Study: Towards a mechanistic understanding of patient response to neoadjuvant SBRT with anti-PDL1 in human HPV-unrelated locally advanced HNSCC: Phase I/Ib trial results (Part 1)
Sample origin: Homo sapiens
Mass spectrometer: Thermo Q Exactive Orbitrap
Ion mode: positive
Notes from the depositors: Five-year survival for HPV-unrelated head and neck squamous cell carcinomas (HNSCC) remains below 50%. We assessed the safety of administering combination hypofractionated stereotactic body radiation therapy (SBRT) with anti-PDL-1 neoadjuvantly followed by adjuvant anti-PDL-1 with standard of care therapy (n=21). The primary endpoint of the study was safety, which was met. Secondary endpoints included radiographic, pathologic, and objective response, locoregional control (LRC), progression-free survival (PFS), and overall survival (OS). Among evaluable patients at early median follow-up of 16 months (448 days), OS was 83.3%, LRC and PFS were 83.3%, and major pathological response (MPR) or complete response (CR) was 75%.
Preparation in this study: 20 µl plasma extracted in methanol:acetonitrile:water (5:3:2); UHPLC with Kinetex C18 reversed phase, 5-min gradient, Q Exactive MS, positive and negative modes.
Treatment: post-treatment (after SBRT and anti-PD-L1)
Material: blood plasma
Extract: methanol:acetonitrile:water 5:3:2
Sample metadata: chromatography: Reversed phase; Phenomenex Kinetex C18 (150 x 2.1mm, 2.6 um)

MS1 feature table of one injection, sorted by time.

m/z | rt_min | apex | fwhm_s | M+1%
179.070 | 0.80 | 5.0e4 | 2 | -
236.998 | 0.80 | 3.2e5 | 2 | -
379.899 | 0.80 | 2.5e5 | 3 | -
147.056 | 0.80 | 2.4e5 | 62 | -
142.086 | 0.80 | 2.3e5 | 3 | -
99.056 | 0.80 | 1.7e5 | 68 | -
168.102 | 0.80 | 1.6e5 | 3 | -
178.086 | 0.80 | 1.6e5 | 3 | -
112.040 | 0.80 | 1.4e5 | 3 | -
100.113 | 0.80 | 1.3e5 | 4 | -
182.117 | 0.80 | 1.2e5 | 3 | -
300.946 | 0.80 | 1.2e5 | 2 | -
137.987 | 0.80 | 1.1e5 | 5 | -
138.066 | 0.80 | 1.1e5 | 3 | -
109.029 | 0.80 | 1.1e5 | 3 | -
158.154 | 0.80 | 1.0e5 | 9 | -
233.982 | 0.80 | 1.0e5 | 4 | -
313.948 | 0.80 | 9.9e4 | 2 | -
81.034 | 0.80 | 8.9e4 | 4 | -
184.097 | 0.80 | 8.3e4 | 4 | -
381.896 | 0.80 | 7.6e4 | 3 | -
142.050 | 0.80 | 7.0e4 | 60 | -
131.070 | 0.80 | 6.8e4 | 10 | -
71.050 | 0.80 | 6.5e4 | 6 | -
185.153 | 0.80 | 6.0e4 | 62 | -
140.034 | 0.80 | 5.9e4 | 3 | -
198.112 | 0.80 | 4.9e4 | 13 | -
159.065 | 0.80 | 4.9e4 | 9 | -
179.081 | 0.80 | 4.7e4 | 3 | -
111.056 | 0.81 | 3.1e5 | 3 | -
332.977 | 0.81 | 2.7e5 | 2 | -
69.046 | 0.81 | 2.7e5 | 3 | -
138.055 | 0.81 | 2.6e5 | 3 | -
324.945 | 0.81 | 2.6e5 | 2 | -
299.932 | 0.81 | 2.4e5 | 2 | -
114.055 | 0.81 | 2.4e5 | 44 | -
142.123 | 0.81 | 2.4e5 | 3 | -
123.044 | 0.81 | 2.2e5 | 8 | -
201.956 | 0.81 | 2.2e5 | 6 | -
240.987 | 0.81 | 2.1e5 | 3 | -
97.077 | 0.81 | 1.9e5 | 3 | -
232.953 | 0.81 | 1.7e5 | 2 | -
149.071 | 0.81 | 1.5e5 | 3 | -
158.117 | 0.81 | 1.4e5 | 3 | -
167.070 | 0.81 | 1.4e5 | 4 | -
180.065 | 0.81 | 1.3e5 | 3 | -
334.925 | 0.81 | 1.3e5 | 2 | -
124.051 | 0.81 | 1.2e5 | 58 | -
571.926 | 0.81 | 1.2e5 | 1 | -
272.007 | 0.81 | 1.1e5 | 2 | -
509.926 | 0.81 | 1.1e5 | 1 | -
130.077 | 0.81 | 1.0e5 | 4 | -
317.899 | 0.81 | 1.0e5 | 2 | -
72.045 | 0.81 | 1.0e5 | 13 | -
526.952 | 0.81 | 9.6e4 | 1 | -
156.065 | 0.81 | 9.2e4 | 4 | -
319.896 | 0.81 | 8.4e4 | 2 | -
633.925 | 0.81 | 8.2e4 | 3 | -
276.986 | 0.81 | 8.1e4 | 2 | -
279.927 | 0.81 | 8.1e4 | 2 | -
260.993 | 0.81 | 7.9e4 | 2 | -
309.961 | 0.81 | 7.8e4 | 2 | -
263.911 | 0.81 | 7.8e4 | 2 | -
271.226 | 0.81 | 7.6e4 | 10 | -
304.938 | 0.81 | 7.5e4 | 1 | -
340.959 | 0.81 | 7.4e4 | 2 | -
183.138 | 0.81 | 7.1e4 | 9 | -
321.998 | 0.81 | 7.0e4 | 2 | -
209.937 | 0.81 | 6.7e4 | 2 | -
208.097 | 0.81 | 6.4e4 | 6 | -
140.082 | 0.81 | 6.1e4 | 21 | -
132.989 | 0.81 | 6.1e4 | 32 | -
165.066 | 0.81 | 6.0e4 | 2 | -
171.138 | 0.81 | 5.6e4 | 60 | -
159.101 | 0.81 | 5.5e4 | 7 | -
146.060 | 0.81 | 5.4e4 | 5 | -
107.071 | 0.81 | 5.2e4 | 53 | -
191.081 | 0.81 | 5.1e4 | 2 | -
535.949 | 0.81 | 3.2e5 | 4 | -
180.102 | 0.81 | 2.4e5 | 3 | -
490.975 | 0.81 | 2.4e5 | 2 | -
75.056 | 0.81 | 2.3e5 | 62 | -
495.931 | 0.81 | 1.9e5 | 2 | -
117.055 | 0.81 | 1.5e5 | 57 | -
305.967 | 0.81 | 1.3e5 | 3 | -
174.149 | 0.81 | 1.2e5 | 5 | -
111.092 | 0.81 | 1.2e5 | 3 | -
153.102 | 0.81 | 1.1e5 | 3 | -
119.061 | 0.81 | 1.0e5 | 2 | -
169.097 | 0.81 | 9.9e4 | 3 | -
492.972 | 0.81 | 9.0e4 | 2 | -
167.081 | 0.81 | 8.9e4 | 4 | -
471.954 | 0.81 | 8.8e4 | 1 | -
117.103 | 0.81 | 8.8e4 | 9 | -
194.081 | 0.81 | 8.5e4 | 4 | -
173.117 | 0.81 | 8.1e4 | 11 | -
185.081 | 0.81 | 7.8e4 | 7 | -
183.065 | 0.81 | 6.8e4 | 12 | -
181.097 | 0.81 | 6.7e4 | 2 | -
151.112 | 0.81 | 6.1e4 | 49 | -
